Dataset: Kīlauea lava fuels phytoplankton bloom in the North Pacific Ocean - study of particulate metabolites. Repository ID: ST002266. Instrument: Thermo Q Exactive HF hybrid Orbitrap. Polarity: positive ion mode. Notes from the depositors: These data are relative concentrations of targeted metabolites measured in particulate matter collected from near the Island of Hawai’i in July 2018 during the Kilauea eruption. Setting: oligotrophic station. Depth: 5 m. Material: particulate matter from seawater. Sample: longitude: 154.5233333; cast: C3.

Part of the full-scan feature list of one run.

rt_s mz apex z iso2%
54 304.9222 2.4e5 - -
54 162.9979 2.4e5 - -
54 306.0044 2.2e5 - -
54 179.0165 2.0e5 - -
54 267.0802 1.9e5 - -
54 254.0425 1.9e5 - -
54 220.0432 1.9e5 - -
54 306.9192 1.8e5 - -
54 200.0405 1.8e5 - -
54 286.9723 1.8e5 - -
54 116.0529 1.7e5 - -
54 228.0354 1.7e5 - -
54 259.9913 1.7e5 - -
54 222.1126 1.7e5 - -
54 311.0567 1.7e5 - -
54 229.0792 1.7e5 - -
54 198.0076 1.7e5 - -
54 220.9976 1.6e5 - -
54 262.9429 1.6e5 - -
54 182.0300 1.5e5 - -
54 185.0487 1.4e5 - -
54 228.9935 1.4e5 - -
54 222.0317 1.4e5 - -
54 354.9473 1.3e5 - -
54 205.0195 1.3e5 - -
54 289.0622 1.2e5 - -
54 376.9292 1.2e5 - -
54 276.9234 1.1e5 - -
54 114.0447 1.1e5 - -
54 153.0910 1.1e5 - -
54 327.9864 1.0e5 - -
54 131.0386 1.0e5 - -
54 108.0812 1.0e5 - -
54 241.0295 9.4e4 - -
54 234.9979 9.3e4 - -
54 171.1379 9.2e4 - -
54 239.9887 9.1e4 - -
54 111.0444 8.5e4 - -
54 246.1450 8.4e4 - -
54 190.0127 6.1e5 - -
54 253.1105 2.6e5 - -
54 223.0565 2.1e5 - -
54 282.9277 1.9e5 - -
54 120.0238 1.9e5 - -
54 127.0755 1.7e5 - -
54 180.0698 1.6e5 - -
54 233.1496 1.2e5 - -
54 239.0336 1.1e5 - -
54 236.0092 1.1e5 - -
54 125.5526 1.0e5 - -
54 304.9705 1.0e5 - -
54 185.0421 1.0e5 - -
54 187.0089 1.0e5 - -
54 180.5746 9.5e4 - -
54 185.0312 7.8e4 - -
54 157.0859 7.6e4 - -
54 252.0455 7.5e4 - -
55 153.0537 7.6e5 - -
55 196.0207 7.1e5 - -
55 166.0725 5.1e5 - -
55 153.0408 3.8e5 - -
55 168.1231 3.7e5 - -
55 196.1545 3.3e5 - -
55 270.9583 2.6e5 - -
55 135.0303 2.3e5 - -
55 278.0372 2.1e5 - -
55 260.1606 1.9e5 - -
55 325.0882 1.6e5 - -
55 220.0316 1.5e5 - -
55 101.0533 9.9e4 - -
55 188.0546 9.0e4 - -
55 184.0969 8.5e5 - -
55 250.1109 2.6e5 - -
55 288.2031 2.2e5 - -
55 212.1394 2.1e5 - -
55 187.0579 1.4e5 - -
55 195.1129 1.2e5 - -
55 110.0353 9.9e4 - -
55 172.1696 1.0e5 - -
55 163.0187 9.9e4 - -
55 241.1547 8.4e4 - -
55 311.8170 6.9e4 - -
55 127.1119 6.8e4 - -
56 215.0892 1.6e5 - -
56 202.8741 7.7e4 - -
56 186.1489 7.5e4 - -
56 104.9082 6.3e4 - -
56 111.0124 6.1e4 - -
56 97.0289 5.8e4 - -
56 123.0554 8.5e5 - -
56 94.5460 5.8e5 - -
56 233.0996 2.6e5 - -
56 139.1118 1.4e5 - -
56 198.1489 1.2e5 - -
56 98.0969 8.4e4 - -
56 245.9586 8.3e4 - -
56 310.7597 8.1e4 - -
56 168.0254 7.7e4 - -
56 160.0205 7.5e4 - -
56 408.7022 6.9e4 - -
56 239.9167 6.8e4 - -
56 257.8887 6.7e4 - -
56 169.9645 6.1e4 - -
56 430.6969 5.7e4 - -
56 121.1014 5.2e4 - -
56 262.8879 1.9e5 - -
56 238.1075 1.4e5 - -
56 361.1606 1.3e5 - -
56 125.0446 1.2e5 - -
56 189.1235 1.1e5 - -
56 394.8184 9.0e4 - -
56 330.8629 8.9e4 - -
56 364.8107 8.4e4 - -
56 438.1598 8.2e4 - -
56 210.8558 7.9e4 - -
56 220.9345 7.7e4 - -
56 396.8153 6.9e4 - -
56 386.7865 6.8e4 - -
56 303.9018 6.5e4 - -
57 416.1778 3.0e5 - -
57 221.0078 2.7e5 - -
57 450.1390 1.5e5 - -
57 221.1398 1.3e5 - -
57 414.1621 9.0e4 - -
57 310.8625 8.3e4 - -
57 252.9406 7.8e4 - -
57 369.0506 5.3e4 - -
57 94.5472 3.7e5 - -
57 180.5740 1.1e5 - -
57 219.8914 8.9e4 - -
57 257.9772 8.4e4 - -
57 162.0022 8.2e4 - -
57 208.8587 7.8e4 - -
57 247.9558 7.6e4 - -
57 185.9419 7.5e4 - -
57 287.8965 7.5e4 - -
57 151.1118 6.3e4 - -
57 226.9515 6.3e4 - -
57 122.0966 6.1e4 - -
57 316.9776 1.9e5 - -
57 247.1290 1.7e5 - -
57 332.9551 1.4e5 - -
57 126.9898 1.4e5 - -
57 338.9595 9.3e4 - -
57 309.9391 8.3e4 - -
57 126.0055 7.6e4 - -
57 280.9932 7.6e4 - -
57 101.0281 6.1e4 - -
57 271.9190 5.7e4 - -
58 122.0602 2.4e5 - -
58 317.1345 2.2e5 - -
58 219.9292 6.1e4 - -
58 155.9934 5.9e4 - -
58 106.0655 5.7e4 - -
58 269.8726 4.8e4 - -
58 197.1223 1.3e5 - -
58 180.5746 8.8e4 - -
58 203.9980 8.7e4 - -
58 123.1170 7.4e4 - -
58 286.9494 5.0e4 - -
58 136.0758 7.9e5 - -
58 165.0547 4.8e5 - -
58 262.0496 3.0e5 - -
58 119.0494 1.6e5 - -
58 147.0441 1.3e5 - -
58 226.0451 1.2e5 - -
58 95.5460 9.1e4 - -
58 249.9456 7.4e4 - -
58 279.8648 5.6e4 - -
59 317.1708 1.7e5 - -
59 323.0912 1.5e5 - -
59 160.9821 1.4e5 - -
59 91.0281 1.1e5 - -
59 152.9831 7.1e4 - -
59 229.1547 6.8e4 - -
59 318.9752 5.9e4 - -
59 379.1478 7.8e4 - -
59 92.5228 7.3e4 - -
59 143.0679 4.5e5 - -
59 140.5337 9.2e4 - -
59 217.9891 8.3e4 - -
59 167.1067 8.0e4 - -
59 167.0679 6.6e4 - -
59 260.9558 4.7e4 - -
60 202.9972 6.6e5 - -
60 244.0238 3.0e5 - -
60 204.9950 9.1e4 - -
60 137.0598 7.2e4 - -
60 145.0003 6.9e4 - -
60 239.9666 6.7e4 - -
60 206.1288 6.5e4 - -
60 98.0605 5.7e4 - -
60 196.1333 5.6e4 - -
60 218.1387 5.4e5 1 -
60 217.1546 1.5e5 - -
60 110.5220 1.3e5 - -
60 235.9068 1.1e5 - -
60 286.9419 7.3e4 - -
60 155.9926 7.1e4 - -
60 204.9668 5.2e4 - -
60 261.1445 5.1e4 - -
61 161.0321 8.9e4 - -
61 216.9396 8.6e4 - -
61 262.9126 7.6e4 - -
61 188.5634 7.4e4 - -
61 147.9897 6.8e4 - -
61 185.1536 6.2e4 - -
61 234.9470 5.7e4 - -
61 282.0948 3.5e5 - -
61 93.0452 1.5e5 - -
61 181.0716 1.4e5 - -
61 175.0787 1.4e5 - -
61 294.0739 9.6e4 - -
61 338.0233 9.2e4 - -
61 340.0214 8.8e4 - -
61 101.0795 4.3e4 - -
61 100.1125 5.4e5 - -
61 285.1445 5.0e5 2 -
61 203.1391 2.7e5 - -
61 165.0907 1.0e5 - -
61 195.1210 7.6e4 - -
61 114.9652 6.3e4 - -
61 170.9937 5.2e4 - -
62 273.0892 6.3e5 - -
62 160.1080 3.7e5 - -
62 110.5219 1.5e5 - -
62 174.1489 9.6e4 - -
62 291.0700 2.3e5 - -
62 269.0880 1.7e5 - -
62 129.9792 1.4e5 - -
62 215.1391 4.4e4 - -
62 136.0618 8.6e5 - -
62 215.9800 5.4e4 - -
62 200.0076 5.1e4 - -
62 122.5474 4.1e5 - -
62 122.0602 2.3e5 - -
62 354.0888 6.9e4 - -
62 194.0097 5.5e4 - -
62 167.9986 5.0e4 - -
62 287.8964 4.8e4 - -
63 153.0409 1.8e5 - -
63 165.0908 1.2e5 - -
63 234.9469 5.2e4 - -
63 168.9606 5.0e4 - -
63 240.1806 3.1e5 - -
63 301.1394 2.0e5 - -
63 212.1492 1.1e5 - -
63 233.0785 8.0e4 - -
63 135.1016 5.7e4 - -
63 130.0863 5.1e4 - -
63 233.9678 4.7e4 - -
63 104.0710 4.5e4 - -
63 187.0941 1.7e5 - -
63 163.0753 6.5e4 - -
63 180.0444 5.4e4 - -
63 173.9596 4.7e4 - -
63 148.5225 4.5e4 - -
64 146.1539 2.9e5 - -
64 138.0428 1.2e5 - -
64 180.5746 1.0e5 - -
64 247.9922 8.6e4 - -
64 198.9954 7.2e4 - -
64 169.5637 5.2e4 - -
64 159.0278 4.5e5 - -
64 231.0839 3.8e5 - -
64 184.0465 2.6e5 - -
64 182.1037 1.8e5 - -
64 110.5220 1.4e5 - -
64 190.0335 1.1e5 - -
64 196.0455 1.1e5 - -
64 199.1692 7.5e4 - -
64 234.1157 6.2e4 - -
64 181.0097 4.8e4 - -
64 110.0604 4.5e4 - -
64 157.0836 7.7e5 - -
64 127.0504 2.4e5 - -
64 177.0134 5.2e4 - -
64 196.0169 4.3e4 - -
64 113.1076 4.1e4 - -
65 277.1258 1.9e5 - -
65 212.0230 9.1e4 - -
65 214.0562 5.6e4 - -
65 167.5484 5.1e4 - -
65 181.1273 3.4e5 - -
65 165.0910 2.0e5 - -
65 180.5747 8.7e4 - -
65 170.9609 6.8e4 - -
65 154.0134 4.8e4 - -
65 193.0653 4.0e4 - -
65 276.9334 3.7e4 - -
65 122.0602 1.9e5 - -
65 219.1340 9.4e4 - -
65 225.0870 6.1e4 - -
65 166.0725 5.5e4 - -
65 171.0628 5.0e4 - -
65 232.9081 3.9e4 - -
66 343.1501 2.8e5 - -
66 284.0990 2.6e5 - -
66 306.0809 7.6e4 - -
66 183.9885 7.5e4 - -
66 102.5328 7.3e4 - -
66 289.0843 5.6e4 - -
66 186.0387 2.5e5 - -
66 263.1497 6.3e4 - -
66 93.0704 6.3e4 - -
66 217.1545 5.4e4 - -
66 112.0509 8.9e4 - -
66 294.1813 7.9e4 - -
66 246.1449 7.0e4 - -
66 105.0703 5.1e4 - -
66 154.9803 4.6e4 - -
67 102.1281 2.5e5 - -
67 263.9259 4.5e4 - -
67 127.1249 2.9e5 - -
67 173.1303 2.5e5 - -
67 189.1234 2.2e5 - -
67 241.1046 1.4e5 - -
67 109.0923 6.7e4 - -
67 224.1281 5.8e4 - -
67 122.0602 2.0e5 - -
67 123.0807 1.1e5 - -
67 121.0650 5.6e4 - -
67 159.9640 5.6e4 - -
67 218.1750 5.3e4 - -
68 165.0910 2.6e5 - -
68 200.1281 4.9e4 - -
68 331.0729 3.9e4 - -
68 103.0546 2.1e5 - -
68 98.9846 4.7e4 - -
68 113.1077 4.4e4 - -
68 224.0973 5.0e4 - -
68 215.9800 4.2e4 - -
68 101.0714 4.1e4 - -
68 369.0506 3.8e4 - -
68 122.0370 3.6e4 - -
69 147.0805 9.9e4 - -
69 149.0598 7.6e4 - -
69 110.0604 4.8e4 - -
69 107.0495 4.7e4 - -
69 155.9907 4.4e4 - -
69 157.0472 4.4e4 - -
69 91.0548 1.6e5 - -
69 246.1701 1.4e5 - -
69 260.1605 1.2e5 - -
69 110.5220 1.1e5 - -
69 171.1015 6.3e4 - -
69 230.0594 5.8e4 - -
69 159.4995 5.3e4 - -
69 268.1041 5.3e4 - -
69 229.9378 4.1e4 - -
69 174.9765 3.6e4 - -
69 196.0169 3.6e4 - -
69 223.0940 4.6e5 - -
69 183.1016 2.9e5 - -
69 119.0858 1.6e5 - -
69 137.0019 4.6e4 - -
70 152.9471 4.9e4 - -
70 150.0267 3.7e4 - -
70 171.0844 3.5e4 - -
70 162.0774 2.1e5 - -
70 137.0961 1.1e5 - -
70 307.1264 5.9e4 - -
70 210.8558 5.5e4 - -
70 173.9593 4.0e4 - -
70 117.9548 3.7e4 - -
70 252.1091 3.3e5 - -
70 233.1495 5.7e4 - -
70 172.9908 4.1e4 - -
70 293.9615 3.9e4 - -
70 247.9558 3.8e4 - -
71 203.1391 1.3e5 - -
71 200.1645 1.2e5 - -
71 104.9082 4.2e4 - -
71 275.8530 3.6e4 - -
71 146.9614 1.4e5 - -
71 313.1758 6.5e4 - -
71 187.0941 6.1e4 - -
71 121.1014 5.7e4 - -
71 114.9673 5.3e4 - -
71 151.0754 4.5e4 - -
71 136.0216 4.2e4 - -
71 181.1223 4.0e4 - -
71 162.0022 3.6e4 - -
72 159.9622 5.5e4 - -
72 193.0835 3.7e4 - -
72 129.0530 3.2e4 - -
72 110.5220 1.1e5 - -
72 173.9594 4.1e4 - -
72 124.0396 4.0e4 - -
72 236.9853 1.1e5 - -
72 204.0493 8.6e4 - -
72 119.0606 6.3e4 - -
72 181.0594 5.4e4 - -
72 112.0760 4.1e4 - -
72 229.0722 3.7e4 - -
73 182.0673 8.8e5 1 -
73 149.9404 2.7e5 - -
73 180.0516 2.3e5 - -
73 152.1282 6.5e4 - -
73 167.5485 3.9e4 - -
